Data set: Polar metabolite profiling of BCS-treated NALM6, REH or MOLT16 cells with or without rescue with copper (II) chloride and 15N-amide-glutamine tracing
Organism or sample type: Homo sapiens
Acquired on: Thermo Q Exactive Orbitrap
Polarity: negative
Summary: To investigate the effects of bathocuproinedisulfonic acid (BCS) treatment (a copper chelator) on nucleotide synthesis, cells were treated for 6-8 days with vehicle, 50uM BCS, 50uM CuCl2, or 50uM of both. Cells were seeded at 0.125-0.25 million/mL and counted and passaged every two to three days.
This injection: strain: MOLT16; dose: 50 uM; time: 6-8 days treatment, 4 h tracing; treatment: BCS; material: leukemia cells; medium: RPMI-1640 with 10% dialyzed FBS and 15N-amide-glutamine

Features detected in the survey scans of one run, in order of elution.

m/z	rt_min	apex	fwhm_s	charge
124.042	9.97	2.0e5	42	-
142.053	9.97	1.7e5	16	-
137.026	9.97	1.5e5	18	-
155.037	9.97	1.5e5	7	-
99.009	9.99	2.1e6	15	-
291.084	9.99	1.6e6	13	1
413.067	9.99	4.6e5	23	-
193.063	9.99	4.3e5	13	-
213.003	9.99	4.1e5	20	-
199.026	9.99	3.4e5	20	-
248.078	9.99	2.6e5	15	-
199.992	9.99	2.2e5	18	-
234.026	9.99	1.7e5	10	-
246.063	9.99	1.4e5	10	-
264.073	9.99	1.4e5	7	-
487.101	10.01	1.0e6	11	1
495.081	10.01	1.7e5	31	-
275.042	10.01	1.5e6	18	-
319.031	10.01	8.9e5	13	1
112.990	10.01	6.6e5	13	-
428.028	10.01	5.2e5	12	-
177.005	10.01	2.9e5	45	-
86.025	10.01	2.3e5	38	-
229.036	10.01	2.1e5	12	-
679.129	10.01	1.9e5	12	1
492.078	10.01	1.8e5	15	-
125.026	10.01	1.6e5	10	-
517.072	10.01	1.6e5	12	-
345.095	10.01	1.4e5	10	-
476.071	10.04	6.5e5	15	-
175.020	10.04	4.4e5	9	-
289.021	10.04	3.8e5	15	1
232.047	10.04	2.1e5	19	-
166.062	10.04	1.9e5	12	-
259.023	10.04	1.7e5	9	-
381.045	10.06	1.2e6	20	-
71.014	10.06	9.7e5	6	-
189.053	10.06	8.5e5	29	-
274.058	10.06	7.8e5	22	1
364.070	10.06	5.2e5	16	-
267.073	10.06	3.6e5	11	-
263.041	10.06	3.3e5	25	-
230.068	10.06	1.8e5	13	-
276.045	10.06	1.6e5	22	-
249.062	10.09	3.6e5	14	-
447.090	10.09	3.1e5	16	-
323.029	10.09	3.0e5	10	-
381.084	10.09	2.0e5	12	-
221.031	10.09	1.9e5	13	-
447.992	10.09	1.5e5	12	-
165.061	10.11	9.5e5	18	-
174.965	10.11	3.3e5	10	-
396.971	10.11	2.5e5	16	-
134.049	10.11	2.0e5	17	-
353.054	10.11	1.7e5	19	-
477.071	10.11	1.6e5	6	-
83.014	10.14	2.1e6	7	-
382.081	10.14	7.3e5	16	-
318.095	10.14	5.6e5	13	1
481.040	10.14	2.8e5	11	-
529.086	10.14	2.2e5	27	-
381.543	10.14	2.1e5	15	-
186.040	10.14	2.0e5	7	-
398.058	10.14	1.7e5	26	-
199.172	10.14	1.7e5	22	-
457.057	10.16	2.7e5	27	-
302.534	10.16	2.3e6	13	2
339.058	10.16	8.6e5	16	1
191.012	10.16	8.5e5	12	-
147.024	10.16	5.3e5	17	-
129.026	10.16	4.0e5	7	-
147.078	10.16	3.4e5	9	-
428.017	10.16	2.3e5	13	-
232.947	10.16	2.2e5	7	-
189.005	10.16	1.8e5	6	-
628.058	10.16	1.5e5	12	-
425.074	10.16	1.4e5	4	-
218.032	10.19	1.1e6	55	-
444.017	10.19	3.4e5	16	-
191.033	10.19	2.9e5	9	-
538.087	10.19	2.3e5	20	-
191.039	10.19	1.6e5	7	-
362.022	10.19	1.6e5	10	-
87.030	10.19	1.5e5	7	-
88.012	10.21	1.3e6	9	-
128.001	10.21	6.6e5	41	-
613.141	10.21	5.1e5	12	1
168.992	10.21	3.4e5	13	-
129.032	10.21	2.6e5	6	-
136.035	10.21	2.2e5	13	-
412.052	10.21	2.0e5	17	-
555.064	10.21	1.9e5	24	-
401.082	10.21	1.6e5	13	-
258.039	10.21	1.6e5	10	-
408.822	10.21	1.6e5	15	-
348.058	10.21	1.5e5	3	-
115.078	10.21	1.4e5	9	-
361.019	10.23	1.2e6	11	-
152.982	10.23	1.0e6	28	-
502.982	10.23	6.8e5	15	-
